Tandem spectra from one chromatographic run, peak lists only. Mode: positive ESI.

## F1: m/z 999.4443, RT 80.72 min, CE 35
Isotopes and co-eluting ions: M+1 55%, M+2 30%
productMz <- c(404.304, 473.393, 491.229, 542.387, 560.266, 689.308, 707.486, 834.437, 852.214, 869.910, 937.520, 963.473, 981.014, 981.619)
int <- c(9.2, 13.8, 12.5, 11.7, 13.8, 13.4, 19.2, 13.1, 31.2, 14.3, 8.4, 26.9, 42.1, 100.0)

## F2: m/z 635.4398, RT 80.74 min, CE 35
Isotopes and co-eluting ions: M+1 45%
productMz <- c(195.086, 409.316, 425.495, 584.981, 585.602, 602.516, 603.524, 617.420)
int <- c(1.0, 5.3, 1.1, 3.8, 20.8, 18.7, 4.7, 100.0)

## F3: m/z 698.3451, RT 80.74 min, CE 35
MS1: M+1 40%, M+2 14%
productMz <- c(391.408, 423.435, 466.235, 551.401, 560.252, 569.437, 623.386, 679.576, 680.437, 681.325)
int <- c(13.3, 12.6, 2.1, 16.2, 1.3, 100.0, 24.8, 1.4, 4.9, 2.1)

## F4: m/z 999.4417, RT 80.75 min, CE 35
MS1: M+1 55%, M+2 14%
productMz <- c(404.303, 473.449, 491.327, 542.342, 560.341, 689.386, 707.480, 834.522, 852.567, 870.186, 937.670, 963.324, 980.735, 981.540)
int <- c(13.3, 12.6, 7.4, 13.7, 14.4, 20.1, 20.6, 17.1, 24.2, 8.5, 8.1, 16.5, 13.4, 100.0)

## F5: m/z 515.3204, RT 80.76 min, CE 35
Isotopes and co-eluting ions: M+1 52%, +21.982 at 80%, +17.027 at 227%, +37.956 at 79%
productMz <- c(249.167, 347.112, 385.316, 395.433, 405.188, 437.355, 441.674, 461.408, 465.527, 469.230, 479.425, 493.185, 497.408, 506.051)
int <- c(15.1, 19.2, 19.4, 26.1, 15.5, 18.8, 17.6, 17.5, 26.6, 17.0, 22.8, 20.2, 100.0, 16.4)

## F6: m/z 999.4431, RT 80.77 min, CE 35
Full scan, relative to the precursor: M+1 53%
productMz <- c(473.383, 491.217, 542.395, 560.353, 578.201, 689.447, 707.500, 816.593, 834.476, 852.515, 870.231, 962.845, 963.570, 981.530)
int <- c(9.4, 11.3, 5.5, 16.5, 6.2, 7.9, 13.6, 9.6, 9.8, 12.7, 7.9, 3.8, 19.0, 100.0)

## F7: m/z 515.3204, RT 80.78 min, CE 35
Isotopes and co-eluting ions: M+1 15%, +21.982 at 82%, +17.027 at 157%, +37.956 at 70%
productMz <- c(237.219, 306.931, 384.927, 397.056, 401.694, 425.140, 437.054, 441.530, 455.123, 483.208, 492.820, 497.307, 498.306, 506.069)
int <- c(16.8, 11.8, 9.3, 16.4, 11.5, 20.3, 12.5, 21.5, 9.6, 16.4, 10.2, 100.0, 11.5, 23.1)

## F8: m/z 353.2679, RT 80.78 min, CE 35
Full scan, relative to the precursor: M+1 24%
productMz <- c(123.074, 149.160, 159.002, 161.076, 163.117, 173.204, 177.072, 187.227, 243.200, 261.195, 279.217, 311.324, 317.337, 335.297)
int <- c(2.9, 4.9, 2.6, 3.9, 6.8, 5.8, 3.9, 4.9, 40.2, 100.0, 11.5, 5.0, 7.3, 62.4)

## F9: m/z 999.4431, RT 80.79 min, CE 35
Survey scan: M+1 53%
productMz <- c(404.381, 542.457, 560.284, 578.219, 689.239, 707.335, 816.473, 834.480, 852.530, 853.659, 870.361, 963.464, 981.458, 982.481)
int <- c(11.1, 11.5, 20.5, 7.4, 19.0, 27.6, 9.6, 15.4, 28.7, 8.5, 7.6, 22.8, 100.0, 27.4)

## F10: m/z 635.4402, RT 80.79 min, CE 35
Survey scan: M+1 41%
productMz <- c(409.331, 410.374, 425.521, 426.758, 427.462, 585.483, 586.569, 603.435, 604.509, 617.435, 618.554)
int <- c(5.2, 1.7, 1.0, 1.1, 1.9, 18.7, 7.8, 5.6, 1.6, 100.0, 40.8)

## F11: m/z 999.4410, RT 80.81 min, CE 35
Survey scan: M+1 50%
productMz <- c(404.241, 473.379, 491.273, 542.428, 560.287, 689.461, 707.361, 834.468, 852.529, 870.385, 963.452, 964.531, 981.484, 982.517)
int <- c(10.3, 8.0, 9.2, 8.8, 17.9, 11.7, 25.8, 10.5, 21.7, 9.6, 18.2, 7.3, 100.0, 36.4)

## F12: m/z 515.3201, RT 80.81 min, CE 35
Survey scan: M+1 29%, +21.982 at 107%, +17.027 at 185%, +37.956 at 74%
productMz <- c(257.167, 297.307, 320.308, 353.138, 385.137, 395.401, 402.197, 427.453, 429.264, 441.210, 448.298, 458.797, 497.292, 506.869)
int <- c(7.7, 8.2, 10.0, 17.6, 11.2, 9.3, 7.6, 9.9, 10.3, 17.5, 7.9, 19.9, 100.0, 28.7)

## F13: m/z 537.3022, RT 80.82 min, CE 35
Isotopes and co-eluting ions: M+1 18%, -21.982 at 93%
productMz <- c(203.134, 259.169, 327.108, 334.950, 375.292, 403.208, 417.167, 477.464, 478.474, 479.391, 516.327, 519.524, 520.509, 521.312)
int <- c(36.8, 36.9, 21.9, 11.6, 45.7, 15.7, 13.3, 17.0, 12.8, 26.1, 13.0, 100.0, 13.6, 12.2)

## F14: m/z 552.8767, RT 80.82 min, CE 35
productMz <- c(293.196, 359.312, 374.114, 397.200, 401.453, 403.369, 405.292, 406.396, 423.444, 494.379, 507.733, 534.286, 535.507, 543.418)
int <- c(14.3, 11.3, 18.8, 41.9, 10.7, 31.6, 100.0, 12.5, 17.1, 14.2, 13.7, 64.6, 60.0, 13.5)

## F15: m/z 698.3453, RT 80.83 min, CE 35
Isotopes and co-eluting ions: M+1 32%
productMz <- c(391.395, 392.430, 423.321, 424.382, 466.118, 551.461, 552.420, 569.359, 570.389, 623.384, 624.456, 641.517, 680.651, 681.627)
int <- c(8.4, 2.9, 10.9, 4.9, 1.8, 14.0, 8.1, 100.0, 47.6, 18.3, 9.3, 1.3, 6.8, 5.4)

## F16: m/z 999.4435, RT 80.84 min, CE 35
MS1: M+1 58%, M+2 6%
productMz <- c(404.355, 473.126, 491.423, 542.307, 560.305, 578.342, 689.293, 707.272, 834.435, 852.467, 853.439, 963.454, 981.468, 982.513)
int <- c(9.3, 7.0, 6.0, 7.1, 16.4, 6.6, 12.8, 19.1, 11.3, 19.7, 7.0, 18.6, 100.0, 32.2)

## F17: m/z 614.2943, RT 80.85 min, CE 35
productMz <- c(410.293, 425.268, 509.076, 526.272, 553.409, 567.301, 568.924, 570.844, 577.579, 582.404, 587.215, 595.499, 596.573, 605.650)
int <- c(21.8, 17.6, 15.7, 16.0, 20.5, 19.2, 23.9, 21.4, 29.5, 17.9, 29.2, 66.7, 100.0, 22.2)

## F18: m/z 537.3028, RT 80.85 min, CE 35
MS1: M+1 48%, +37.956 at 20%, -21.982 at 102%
productMz <- c(202.948, 259.031, 323.326, 351.942, 375.442, 383.442, 449.323, 477.398, 479.463, 481.284, 490.985, 492.298, 518.522, 519.401)
int <- c(27.4, 24.8, 14.1, 15.5, 46.7, 12.4, 17.2, 14.6, 19.9, 13.3, 17.9, 18.7, 58.4, 100.0)

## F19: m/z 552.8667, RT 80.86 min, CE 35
productMz <- c(385.020, 397.269, 405.368, 406.265, 423.274, 432.022, 476.920, 479.390, 492.716, 493.571, 508.292, 521.412, 534.363, 535.344)
int <- c(11.4, 22.2, 100.0, 17.8, 16.8, 10.4, 8.7, 12.3, 12.8, 8.4, 8.6, 9.0, 38.8, 34.0)

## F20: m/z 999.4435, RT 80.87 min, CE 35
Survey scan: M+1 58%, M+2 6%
productMz <- c(404.339, 405.327, 473.324, 492.415, 561.536, 690.391, 707.375, 708.390, 835.474, 853.493, 871.531, 964.533, 982.514, 983.644)
int <- c(8.5, 7.8, 8.3, 5.8, 6.9, 8.9, 8.7, 14.6, 11.5, 26.5, 5.6, 23.6, 100.0, 25.0)

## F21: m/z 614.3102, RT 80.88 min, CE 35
productMz <- c(334.265, 371.187, 469.544, 539.286, 542.728, 567.784, 570.630, 577.509, 584.644, 595.319, 596.462, 597.556, 599.173, 604.747)
int <- c(19.9, 17.0, 15.6, 19.7, 15.7, 29.1, 34.2, 29.4, 23.2, 77.3, 100.0, 23.1, 37.4, 31.7)

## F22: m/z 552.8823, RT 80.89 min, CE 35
productMz <- c(374.260, 397.278, 403.323, 404.268, 405.421, 406.321, 423.281, 438.245, 471.104, 506.518, 508.220, 534.346, 535.388, 543.533)
int <- c(9.8, 10.8, 10.6, 21.7, 100.0, 10.6, 15.8, 11.9, 9.9, 11.0, 10.1, 47.9, 30.3, 11.1)

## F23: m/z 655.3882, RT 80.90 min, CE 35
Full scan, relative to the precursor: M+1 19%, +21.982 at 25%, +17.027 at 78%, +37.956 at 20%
productMz <- c(343.156, 353.329, 362.064, 407.002, 428.421, 505.222, 567.589, 583.516, 596.646, 623.488, 628.220, 636.649, 637.608, 641.710)
int <- c(10.0, 7.9, 7.5, 9.4, 7.5, 10.6, 9.0, 10.0, 8.6, 13.7, 10.5, 100.0, 90.2, 9.2)

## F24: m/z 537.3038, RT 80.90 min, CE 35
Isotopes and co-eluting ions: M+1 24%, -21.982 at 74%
productMz <- c(202.963, 259.078, 281.352, 308.315, 327.389, 375.280, 463.404, 472.298, 477.342, 479.203, 481.299, 501.517, 518.549, 519.468)
int <- c(18.9, 22.6, 16.2, 11.3, 11.7, 15.2, 12.1, 11.1, 29.2, 21.0, 11.9, 12.6, 24.2, 100.0)

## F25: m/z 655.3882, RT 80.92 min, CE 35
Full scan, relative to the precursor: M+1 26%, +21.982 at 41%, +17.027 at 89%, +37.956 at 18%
productMz <- c(315.354, 324.831, 345.300, 399.108, 518.478, 555.233, 578.641, 581.439, 610.554, 611.513, 613.766, 636.621, 637.491, 638.166)
int <- c(7.9, 9.4, 12.2, 7.2, 11.3, 10.8, 8.1, 7.5, 9.0, 14.2, 8.9, 100.0, 75.4, 9.0)

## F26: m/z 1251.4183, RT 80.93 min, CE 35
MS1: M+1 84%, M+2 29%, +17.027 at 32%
productMz <- c(549.477, 632.592, 818.664, 837.268, 857.732, 869.282, 878.341, 921.312, 990.205, 1041.755, 1089.237, 1205.158, 1219.833, 1232.326)
int <- c(61.9, 39.0, 33.0, 15.6, 52.9, 33.1, 19.8, 41.9, 100.0, 88.8, 52.9, 52.3, 21.5, 20.0)

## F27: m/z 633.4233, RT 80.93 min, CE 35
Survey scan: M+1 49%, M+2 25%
productMz <- c(399.732, 413.717, 481.555, 482.836, 484.564, 555.520, 583.556, 589.708, 597.318, 601.529, 603.856, 614.399, 615.428, 616.659)
int <- c(1.1, 1.3, 1.4, 1.2, 1.6, 1.7, 23.8, 2.0, 1.2, 100.0, 2.3, 4.2, 13.5, 4.6)

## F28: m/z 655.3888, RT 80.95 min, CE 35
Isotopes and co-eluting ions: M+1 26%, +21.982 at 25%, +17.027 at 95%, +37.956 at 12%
productMz <- c(323.212, 407.893, 409.685, 413.315, 426.252, 567.384, 595.378, 619.470, 622.324, 623.672, 624.380, 636.636, 637.677, 647.161)
int <- c(7.5, 9.9, 8.6, 9.7, 6.2, 7.5, 7.4, 8.4, 10.7, 30.3, 6.3, 100.0, 34.0, 11.0)

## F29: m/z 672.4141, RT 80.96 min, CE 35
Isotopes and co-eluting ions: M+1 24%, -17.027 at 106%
productMz <- c(209.245, 381.072, 466.162, 559.785, 579.635, 607.744, 611.590, 635.741, 640.119, 640.874, 641.698, 653.633, 654.711, 655.659)
int <- c(16.6, 22.1, 18.1, 39.8, 14.2, 29.7, 54.1, 35.7, 14.4, 25.6, 17.5, 97.0, 100.0, 47.7)

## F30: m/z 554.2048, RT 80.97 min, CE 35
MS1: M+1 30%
productMz <- c(210.141, 340.228, 344.178, 360.214, 384.253, 386.169, 402.243, 428.273, 466.318, 494.263, 508.468, 512.424, 535.563, 536.376)
int <- c(12.0, 11.4, 100.0, 65.3, 9.1, 91.3, 93.8, 12.4, 9.3, 30.0, 10.8, 30.2, 12.0, 42.4)

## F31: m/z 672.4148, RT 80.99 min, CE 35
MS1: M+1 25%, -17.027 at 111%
productMz <- c(412.373, 423.245, 484.512, 500.854, 531.606, 572.210, 587.100, 628.851, 631.011, 634.664, 636.423, 639.797, 654.458, 662.992)
int <- c(14.6, 19.7, 15.1, 23.6, 15.2, 15.7, 18.1, 22.3, 18.2, 22.3, 15.7, 18.2, 100.0, 22.4)

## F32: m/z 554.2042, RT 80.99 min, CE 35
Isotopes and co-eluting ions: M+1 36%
productMz <- c(210.095, 281.164, 340.199, 344.124, 360.119, 384.332, 386.124, 402.152, 428.147, 448.340, 494.330, 508.417, 512.275, 536.320)
int <- c(9.5, 7.8, 8.6, 100.0, 60.4, 8.6, 81.4, 98.7, 12.5, 11.3, 30.1, 23.5, 27.6, 52.5)

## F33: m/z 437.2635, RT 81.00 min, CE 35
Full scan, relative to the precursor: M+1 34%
productMz <- c(209.047, 276.275, 291.289, 308.285, 360.411, 374.276, 387.352, 388.355, 392.304, 401.303, 405.322, 418.276, 419.305, 420.375)
int <- c(4.6, 1.3, 1.7, 5.9, 1.5, 1.6, 3.1, 3.3, 2.0, 1.6, 100.0, 6.0, 6.1, 2.1)

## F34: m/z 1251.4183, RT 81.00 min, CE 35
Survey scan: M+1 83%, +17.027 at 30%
productMz <- c(535.491, 903.542, 1065.120, 1129.559, 1207.490, 1208.460, 1232.520)
int <- c(61.9, 100.0, 85.4, 35.3, 50.3, 54.5, 35.1)

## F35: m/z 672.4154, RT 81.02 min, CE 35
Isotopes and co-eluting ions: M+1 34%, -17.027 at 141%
productMz <- c(510.461, 512.486, 531.291, 534.822, 542.149, 590.894, 592.491, 599.404, 612.614, 625.914, 636.310, 653.545, 654.442, 655.315)
int <- c(13.2, 11.4, 13.9, 11.7, 19.5, 13.7, 11.3, 13.4, 12.3, 13.0, 13.9, 28.3, 100.0, 29.5)

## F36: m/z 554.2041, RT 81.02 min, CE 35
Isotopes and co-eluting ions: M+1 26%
productMz <- c(210.063, 344.208, 360.208, 384.241, 386.224, 402.199, 428.253, 448.276, 466.301, 494.203, 508.327, 512.401, 526.443, 536.389)
int <- c(10.9, 90.5, 56.5, 7.7, 100.0, 95.3, 16.8, 13.7, 7.0, 30.5, 23.5, 33.4, 9.4, 51.6)

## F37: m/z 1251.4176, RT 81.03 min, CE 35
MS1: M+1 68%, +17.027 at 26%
productMz <- c(390.116, 900.701, 1010.145, 1019.977, 1088.206, 1088.861, 1139.368, 1192.385, 1218.364, 1232.686, 1233.508)
int <- c(52.1, 24.3, 100.0, 29.0, 32.1, 18.1, 27.4, 55.2, 30.6, 59.9, 60.1)

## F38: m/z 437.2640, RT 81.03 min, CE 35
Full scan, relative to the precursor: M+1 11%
productMz <- c(192.147, 209.150, 253.197, 291.279, 308.341, 361.347, 387.400, 388.272, 391.396, 392.338, 405.427, 418.311, 419.312, 428.250)
int <- c(1.9, 4.7, 1.9, 2.5, 4.9, 1.7, 2.4, 3.0, 2.0, 2.3, 100.0, 7.1, 7.1, 1.3)

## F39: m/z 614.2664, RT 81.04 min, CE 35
productMz <- c(223.199, 384.413, 396.449, 441.378, 515.721, 553.701, 555.700, 558.237, 567.929, 581.824, 595.404, 596.431, 597.574, 598.612)
int <- c(23.5, 18.8, 52.3, 19.2, 29.0, 18.4, 22.2, 22.3, 20.2, 25.6, 72.5, 100.0, 20.5, 19.5)

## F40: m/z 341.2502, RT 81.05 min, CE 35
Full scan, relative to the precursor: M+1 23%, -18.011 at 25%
productMz <- c(109.138, 121.020, 135.020, 147.072, 149.198, 161.096, 189.112, 217.117, 231.136, 245.249, 247.251, 299.267, 305.237, 323.280)
int <- c(2.0, 3.6, 4.1, 1.8, 2.6, 1.7, 1.3, 1.6, 1.9, 1.5, 3.8, 1.3, 2.3, 100.0)

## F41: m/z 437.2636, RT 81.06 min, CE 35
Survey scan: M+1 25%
productMz <- c(192.071, 209.108, 243.205, 253.211, 291.305, 308.318, 346.418, 387.192, 388.366, 400.292, 405.325, 418.337, 419.302, 420.306)
int <- c(2.1, 4.9, 1.6, 2.1, 2.3, 5.7, 1.7, 3.2, 2.3, 1.7, 100.0, 5.8, 6.4, 1.7)

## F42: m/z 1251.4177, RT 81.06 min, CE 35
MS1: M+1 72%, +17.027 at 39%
productMz <- c(597.235, 904.312, 984.689, 1089.389, 1113.286, 1114.973, 1132.844, 1207.362, 1208.408, 1224.787)
int <- c(25.8, 70.3, 15.9, 100.0, 44.0, 25.8, 62.5, 22.4, 39.1, 17.5)

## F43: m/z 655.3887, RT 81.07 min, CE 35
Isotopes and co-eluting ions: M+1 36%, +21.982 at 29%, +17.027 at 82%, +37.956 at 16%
productMz <- c(373.297, 411.277, 498.767, 525.110, 555.595, 584.662, 610.265, 618.607, 620.542, 624.453, 632.866, 637.601, 638.551, 639.384)
int <- c(10.3, 13.0, 13.5, 13.0, 10.3, 11.3, 13.5, 20.8, 14.7, 17.3, 28.7, 100.0, 51.6, 19.8)

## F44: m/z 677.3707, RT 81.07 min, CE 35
productMz <- c(347.149, 515.458, 516.532, 617.448, 658.731, 659.552)
int <- c(1.4, 100.0, 7.4, 1.1, 1.8, 2.0)

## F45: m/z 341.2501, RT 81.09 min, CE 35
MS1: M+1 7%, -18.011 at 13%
productMz <- c(109.058, 121.146, 135.015, 147.014, 149.084, 161.109, 173.032, 175.064, 203.195, 217.123, 245.171, 247.304, 305.265, 323.265)
int <- c(1.8, 2.9, 4.7, 2.2, 2.9, 1.7, 1.9, 1.9, 1.7, 2.2, 2.6, 4.5, 2.8, 100.0)

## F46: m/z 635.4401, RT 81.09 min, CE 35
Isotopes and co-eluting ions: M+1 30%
productMz <- c(195.194, 409.276, 410.259, 425.498, 576.565, 585.469, 586.541, 602.780, 603.419, 604.343, 617.438, 618.426)
int <- c(1.0, 8.1, 3.3, 1.1, 1.9, 24.1, 12.8, 1.2, 11.5, 5.0, 100.0, 41.2)

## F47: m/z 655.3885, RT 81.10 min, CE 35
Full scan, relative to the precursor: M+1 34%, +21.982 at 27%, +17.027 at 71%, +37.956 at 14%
productMz <- c(329.739, 401.370, 409.292, 414.410, 455.171, 466.389, 495.284, 595.782, 620.964, 637.561, 638.766, 640.459, 642.236, 647.149)
int <- c(9.2, 9.6, 11.0, 10.0, 13.0, 13.7, 13.8, 10.2, 17.3, 100.0, 76.7, 12.6, 9.9, 11.9)

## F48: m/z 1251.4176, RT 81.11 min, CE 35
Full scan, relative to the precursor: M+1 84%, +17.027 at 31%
productMz <- c(757.704, 913.824, 1072.951, 1113.454, 1115.524, 1123.963, 1158.512, 1208.405)
int <- c(23.9, 25.4, 81.8, 91.0, 72.7, 19.2, 23.9, 100.0)

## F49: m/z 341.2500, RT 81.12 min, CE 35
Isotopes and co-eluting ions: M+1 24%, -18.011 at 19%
productMz <- c(108.976, 121.076, 135.114, 147.126, 149.090, 161.048, 163.060, 175.058, 217.139, 231.278, 245.184, 247.257, 305.371, 323.298)
int <- c(1.5, 3.5, 4.4, 1.6, 2.3, 1.8, 1.5, 1.9, 1.7, 2.4, 2.1, 4.0, 3.1, 100.0)

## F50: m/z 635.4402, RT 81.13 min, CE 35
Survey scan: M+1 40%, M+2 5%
productMz <- c(409.320, 410.434, 423.514, 576.545, 585.452, 586.548, 603.344, 604.416, 617.435, 618.461)
int <- c(9.5, 2.5, 1.1, 1.5, 26.9, 13.8, 11.7, 3.4, 100.0, 34.0)

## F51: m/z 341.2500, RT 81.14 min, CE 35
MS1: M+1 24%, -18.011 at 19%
productMz <- c(200.147, 205.018, 217.191, 242.246, 247.182, 283.341, 284.247, 301.267, 307.291, 314.352, 315.391, 324.313, 325.267, 326.384)
int <- c(3.5, 2.2, 1.9, 2.0, 3.7, 1.3, 5.3, 2.8, 6.2, 3.0, 1.8, 19.6, 100.0, 4.6)

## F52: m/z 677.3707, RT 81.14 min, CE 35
productMz <- c(347.316, 421.360, 515.460, 516.451, 596.534, 658.662, 659.623)
int <- c(2.7, 1.2, 100.0, 9.0, 1.0, 2.0, 3.3)

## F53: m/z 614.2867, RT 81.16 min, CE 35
productMz <- c(379.181, 423.398, 507.664, 510.788, 549.432, 553.541, 557.218, 564.876, 569.448, 577.302, 581.653, 582.850, 595.568, 596.409)
int <- c(14.2, 15.8, 32.6, 15.6, 15.4, 14.1, 18.6, 15.9, 13.9, 15.9, 17.5, 27.8, 73.1, 100.0)

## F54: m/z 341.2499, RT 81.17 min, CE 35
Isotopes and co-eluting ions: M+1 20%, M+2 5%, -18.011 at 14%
productMz <- c(109.073, 120.982, 200.148, 205.263, 217.044, 242.127, 247.277, 284.254, 301.283, 307.319, 314.377, 324.300, 325.272, 326.263)
int <- c(2.0, 1.4, 4.0, 1.8, 2.5, 3.2, 3.0, 7.3, 4.7, 4.5, 4.6, 23.8, 100.0, 5.7)

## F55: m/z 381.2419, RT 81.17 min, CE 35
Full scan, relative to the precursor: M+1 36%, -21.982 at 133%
productMz <- c(202.135, 209.081, 210.135, 237.276, 281.145, 293.340, 309.300, 321.209, 323.143, 335.318, 340.118, 345.201, 363.389, 364.411)
int <- c(2.1, 2.3, 2.3, 2.1, 2.3, 3.0, 1.8, 5.5, 2.7, 3.6, 2.8, 2.4, 100.0, 2.3)

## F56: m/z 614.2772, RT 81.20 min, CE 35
productMz <- c(339.191, 396.426, 407.368, 423.050, 488.482, 539.634, 548.923, 553.595, 567.783, 579.154, 582.743, 595.528, 596.490, 597.426)
int <- c(14.2, 15.5, 17.5, 16.3, 14.9, 14.2, 18.6, 27.8, 18.0, 18.0, 17.4, 82.5, 100.0, 16.7)

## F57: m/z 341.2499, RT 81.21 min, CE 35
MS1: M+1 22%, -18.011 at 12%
productMz <- c(135.133, 149.061, 174.103, 200.126, 205.169, 217.038, 242.242, 247.258, 284.138, 301.312, 307.364, 324.309, 325.294, 326.294)
int <- c(1.4, 1.4, 1.3, 6.1, 1.5, 1.7, 5.5, 2.7, 10.8, 4.8, 4.3, 23.1, 100.0, 7.0)

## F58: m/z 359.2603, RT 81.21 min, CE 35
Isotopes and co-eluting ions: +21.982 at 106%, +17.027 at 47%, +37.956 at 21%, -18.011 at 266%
productMz <- c(193.176, 205.060, 251.289, 256.128, 265.306, 272.299, 276.178, 300.334, 323.109, 324.200, 331.248, 341.294, 342.292, 350.080)
int <- c(3.7, 6.3, 6.7, 6.9, 6.1, 5.5, 3.7, 4.4, 4.8, 5.5, 4.7, 100.0, 44.4, 4.4)

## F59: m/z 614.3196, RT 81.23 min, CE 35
productMz <- c(237.060, 351.334, 416.427, 468.279, 525.611, 541.628, 548.702, 557.473, 577.934, 581.598, 591.773, 595.348, 596.315, 597.045)
int <- c(21.1, 18.3, 18.7, 26.3, 17.9, 22.0, 21.8, 26.8, 17.8, 54.9, 19.9, 100.0, 86.2, 23.9)

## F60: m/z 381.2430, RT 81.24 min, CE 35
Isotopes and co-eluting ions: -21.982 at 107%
productMz <- c(195.182, 208.122, 209.080, 237.181, 249.218, 280.033, 293.258, 307.354, 320.874, 323.249, 335.108, 352.181, 363.255, 364.329)
int <- c(1.6, 2.0, 1.7, 1.7, 1.7, 1.6, 2.6, 2.9, 2.6, 2.6, 3.0, 2.2, 100.0, 2.4)

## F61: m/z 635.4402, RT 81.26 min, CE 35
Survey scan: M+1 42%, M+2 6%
productMz <- c(195.064, 409.383, 423.489, 425.399, 439.348, 584.846, 585.557, 602.684, 603.356, 617.484)
int <- c(1.2, 6.8, 1.1, 1.9, 1.1, 3.0, 21.4, 2.7, 6.4, 100.0)

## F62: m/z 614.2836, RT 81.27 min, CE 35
productMz <- c(415.670, 466.924, 538.683, 555.466, 557.591, 568.644, 570.587, 574.031, 576.307, 577.532, 578.466, 581.486, 595.534, 596.497)
int <- c(14.6, 16.5, 16.5, 15.5, 51.8, 30.8, 17.5, 14.6, 22.6, 25.6, 19.0, 34.9, 100.0, 66.6)

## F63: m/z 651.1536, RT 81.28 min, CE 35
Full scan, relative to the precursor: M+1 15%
productMz <- c(271.096, 313.165, 409.413, 433.282, 475.285, 519.204, 565.152, 586.870, 605.516, 606.382, 618.503, 619.516, 632.652, 633.538)
int <- c(100.0, 3.0, 10.5, 6.8, 4.1, 54.8, 7.3, 4.6, 4.0, 3.7, 5.9, 3.8, 11.6, 11.0)

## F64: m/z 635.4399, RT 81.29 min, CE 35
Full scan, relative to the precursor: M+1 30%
productMz <- c(195.116, 409.416, 423.331, 425.398, 585.443, 602.721, 603.443, 617.483)
int <- c(1.2, 6.6, 1.3, 3.0, 19.0, 2.9, 4.4, 100.0)

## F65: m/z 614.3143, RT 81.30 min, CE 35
productMz <- c(295.038, 311.134, 369.364, 453.171, 536.619, 540.437, 541.454, 577.499, 581.298, 582.525, 589.954, 591.134, 595.468, 596.545)
int <- c(17.3, 18.5, 17.9, 17.2, 16.6, 21.0, 17.9, 34.1, 33.3, 31.0, 15.2, 15.4, 100.0, 75.7)

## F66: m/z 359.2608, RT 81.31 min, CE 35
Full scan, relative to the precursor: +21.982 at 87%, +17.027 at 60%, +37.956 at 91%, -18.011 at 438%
productMz <- c(106.115, 177.122, 205.146, 246.852, 251.251, 256.276, 276.318, 296.253, 300.065, 309.110, 324.326, 330.408, 341.318, 342.331)
int <- c(2.2, 1.9, 6.7, 3.1, 5.5, 3.1, 1.9, 2.2, 7.9, 2.0, 3.9, 2.3, 100.0, 31.9)

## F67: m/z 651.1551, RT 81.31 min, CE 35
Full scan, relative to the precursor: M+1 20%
productMz <- c(271.094, 409.407, 433.193, 475.321, 519.261, 520.956, 536.401, 589.487, 590.789, 606.998, 618.586, 619.732, 632.542, 633.658)
int <- c(100.0, 27.3, 7.1, 3.8, 81.7, 4.4, 6.4, 3.3, 3.4, 4.1, 4.8, 4.5, 15.7, 14.9)

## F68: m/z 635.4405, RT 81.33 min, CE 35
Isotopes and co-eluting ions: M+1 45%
productMz <- c(195.147, 409.375, 425.331, 585.477, 599.572, 602.685, 603.408, 617.546, 618.623)
int <- c(1.4, 4.4, 4.7, 15.9, 1.3, 3.1, 5.9, 100.0, 1.0)

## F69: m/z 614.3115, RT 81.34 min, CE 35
productMz <- c(305.123, 368.946, 400.727, 439.378, 459.977, 505.838, 525.192, 567.721, 569.574, 577.781, 581.574, 582.548, 595.548, 596.610)
int <- c(8.3, 12.1, 8.5, 13.6, 9.0, 11.6, 8.3, 9.5, 7.9, 22.2, 22.1, 9.0, 100.0, 44.8)

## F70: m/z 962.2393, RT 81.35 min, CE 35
productMz <- c(443.253, 451.486, 478.242, 563.151, 589.629, 601.428, 747.578, 868.632, 885.593, 903.466, 929.578, 939.010, 943.601, 944.338)
int <- c(39.8, 38.9, 51.3, 36.0, 38.3, 54.0, 34.8, 35.4, 46.8, 45.5, 39.8, 100.0, 38.4, 60.6)

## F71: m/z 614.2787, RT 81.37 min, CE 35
productMz <- c(371.436, 425.319, 437.218, 450.679, 455.255, 539.306, 554.148, 576.937, 578.686, 581.398, 582.561, 595.461, 596.390, 597.500)
int <- c(7.9, 8.2, 8.9, 8.2, 8.5, 10.7, 11.0, 8.1, 15.4, 10.3, 8.4, 100.0, 57.4, 10.7)

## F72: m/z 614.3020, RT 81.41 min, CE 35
productMz <- c(418.443, 423.414, 526.347, 539.441, 540.712, 553.534, 555.589, 576.280, 577.578, 581.518, 582.388, 590.752, 595.478, 596.450)
int <- c(11.1, 11.7, 11.0, 31.9, 11.1, 14.6, 9.5, 14.5, 19.6, 19.6, 12.9, 9.4, 100.0, 62.8)

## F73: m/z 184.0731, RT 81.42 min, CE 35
productMz <- c(60.057, 71.054, 85.975, 104.076, 124.902, 166.059)
int <- c(13.3, 2.9, 100.0, 1.3, 27.4, 6.4)

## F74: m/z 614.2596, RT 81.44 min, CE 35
productMz <- c(253.079, 409.267, 467.231, 508.408, 539.605, 541.167, 553.349, 567.485, 568.419, 577.458, 581.739, 591.397, 595.483, 596.500)
int <- c(4.5, 8.3, 6.3, 7.0, 17.7, 7.6, 6.2, 12.0, 5.0, 14.1, 8.8, 6.4, 100.0, 39.4)

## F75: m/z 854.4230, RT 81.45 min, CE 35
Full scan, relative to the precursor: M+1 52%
productMz <- c(547.338, 553.111, 622.663, 675.521, 693.573, 707.584, 725.421, 771.448, 779.583, 804.577, 821.541, 835.743, 836.494, 837.636)
int <- c(21.0, 5.0, 6.8, 3.6, 51.9, 13.0, 25.8, 4.3, 13.4, 5.3, 3.8, 10.0, 100.0, 4.1)

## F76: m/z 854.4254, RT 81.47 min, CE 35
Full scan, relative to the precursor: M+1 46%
productMz <- c(505.412, 529.291, 546.821, 547.498, 693.498, 707.388, 725.332, 771.428, 779.546, 804.382, 822.529, 835.932, 836.537, 837.373)
int <- c(5.1, 3.2, 3.7, 22.3, 32.2, 17.6, 30.4, 2.5, 12.8, 4.0, 2.5, 19.8, 100.0, 2.7)

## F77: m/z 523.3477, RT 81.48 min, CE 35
productMz <- c(184.046, 185.054, 186.130, 187.009, 213.222, 215.017, 309.358, 317.694, 397.116, 463.454, 502.370, 503.849, 504.474, 505.445)
int <- c(100.0, 55.9, 48.6, 6.5, 2.9, 1.5, 1.2, 1.2, 2.0, 1.2, 3.3, 9.7, 78.8, 81.8)

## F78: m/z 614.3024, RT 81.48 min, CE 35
productMz <- c(371.366, 401.170, 411.212, 536.484, 539.566, 555.015, 557.585, 563.648, 577.537, 578.644, 581.522, 595.510, 596.531, 597.366)
int <- c(8.8, 7.0, 6.2, 6.8, 8.1, 11.5, 11.2, 8.3, 26.4, 8.7, 9.1, 100.0, 54.0, 7.3)

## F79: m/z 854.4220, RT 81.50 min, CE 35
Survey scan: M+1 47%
productMz <- c(505.429, 547.471, 553.357, 579.574, 622.460, 675.190, 693.530, 707.575, 725.373, 779.583, 804.518, 822.224, 836.004, 836.648)
int <- c(2.8, 28.6, 2.6, 3.5, 3.5, 2.5, 46.4, 21.3, 33.2, 16.0, 5.4, 2.8, 11.2, 100.0)

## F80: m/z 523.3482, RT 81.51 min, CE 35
productMz <- c(184.074, 185.072, 186.046, 187.096, 212.901, 425.372, 449.483, 465.485, 491.236, 492.986, 502.601, 503.471, 504.499, 505.435)
int <- c(92.5, 42.0, 44.8, 9.4, 2.2, 1.8, 1.3, 1.2, 1.1, 1.4, 1.5, 7.8, 54.2, 100.0)

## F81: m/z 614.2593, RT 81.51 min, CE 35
productMz <- c(350.857, 418.354, 421.489, 483.430, 509.879, 539.468, 543.971, 550.917, 554.540, 577.351, 595.398, 596.644, 597.624, 605.416)
int <- c(10.5, 9.3, 11.7, 9.4, 11.5, 17.5, 10.8, 12.6, 9.1, 20.9, 100.0, 91.4, 12.4, 9.8)

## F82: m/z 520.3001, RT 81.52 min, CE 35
productMz <- c(184.032, 502.424)
int <- c(100.0, 68.5)

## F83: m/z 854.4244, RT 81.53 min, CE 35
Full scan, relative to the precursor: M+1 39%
productMz <- c(547.390, 548.452, 675.547, 693.500, 694.588, 707.509, 708.508, 725.348, 726.347, 779.559, 780.543, 822.629, 836.495, 837.640)
int <- c(18.7, 7.8, 4.5, 32.6, 15.8, 17.1, 7.0, 33.7, 11.7, 12.2, 6.3, 3.9, 100.0, 30.4)

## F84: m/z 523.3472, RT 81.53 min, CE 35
productMz <- c(184.002, 185.032, 186.014, 187.091, 213.233, 268.950, 317.323, 335.140, 479.203, 501.838, 502.732, 503.349, 504.506, 505.534)
int <- c(86.4, 55.6, 71.0, 9.3, 3.2, 2.4, 2.1, 1.8, 2.1, 1.3, 3.1, 9.0, 50.1, 100.0)

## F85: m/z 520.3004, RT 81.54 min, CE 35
productMz <- c(184.084, 502.432)
int <- c(100.0, 72.1)

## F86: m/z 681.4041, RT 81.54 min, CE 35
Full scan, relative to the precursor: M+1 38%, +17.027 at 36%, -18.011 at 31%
productMz <- c(301.220, 439.300, 445.701, 449.357, 509.477, 528.637, 543.515, 549.126, 558.811, 575.461, 630.633, 649.430, 662.516, 663.513)
int <- c(96.7, 57.7, 62.8, 55.1, 32.8, 32.9, 33.4, 50.3, 31.2, 42.1, 43.7, 32.0, 68.6, 100.0)

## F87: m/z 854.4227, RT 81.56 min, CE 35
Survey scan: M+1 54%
productMz <- c(547.385, 548.428, 675.469, 693.504, 694.517, 707.453, 708.522, 725.371, 726.522, 779.531, 780.620, 822.539, 836.503, 837.560)
int <- c(13.9, 5.2, 4.6, 28.1, 10.2, 14.7, 6.5, 26.4, 8.8, 13.6, 4.3, 2.4, 100.0, 19.2)

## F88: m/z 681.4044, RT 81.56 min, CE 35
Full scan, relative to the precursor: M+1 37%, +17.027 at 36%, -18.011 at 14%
productMz <- c(301.129, 364.201, 444.096, 481.762, 525.209, 549.139, 553.557, 566.605, 589.166, 619.721, 649.651, 662.454, 663.572, 672.136)
int <- c(41.2, 22.4, 24.3, 19.4, 17.0, 31.8, 17.2, 19.4, 17.3, 28.8, 18.2, 28.3, 100.0, 26.7)

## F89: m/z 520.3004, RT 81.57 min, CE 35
productMz <- c(183.999, 502.455)
int <- c(100.0, 65.0)

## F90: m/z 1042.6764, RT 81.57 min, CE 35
productMz <- c(502.483, 503.453, 504.426, 520.388, 521.396, 522.381, 523.427, 534.529, 535.707, 536.458, 703.626, 704.455, 705.456, 982.665)
int <- c(33.7, 43.9, 23.9, 68.8, 100.0, 62.1, 4.8, 3.0, 7.5, 4.5, 3.4, 10.8, 10.8, 5.8)

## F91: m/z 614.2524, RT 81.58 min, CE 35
productMz <- c(305.164, 418.425, 426.316, 483.592, 549.288, 572.326, 576.051, 577.413, 582.067, 582.675, 583.968, 595.486, 596.593, 597.779)
int <- c(20.7, 13.3, 13.9, 19.5, 13.7, 11.8, 18.5, 11.5, 19.9, 15.9, 12.2, 100.0, 41.6, 17.5)

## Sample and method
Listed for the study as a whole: Petroselinum crispum, blank sample
Acquired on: LTQ-FT (Thermo Fisher Scientific)
Sample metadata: tissue: root; treatment: cultivation shelf grown; organism: Petroselinum crispum; cultivar: Paramount
Title: LC-MS analysis of parsley
Repository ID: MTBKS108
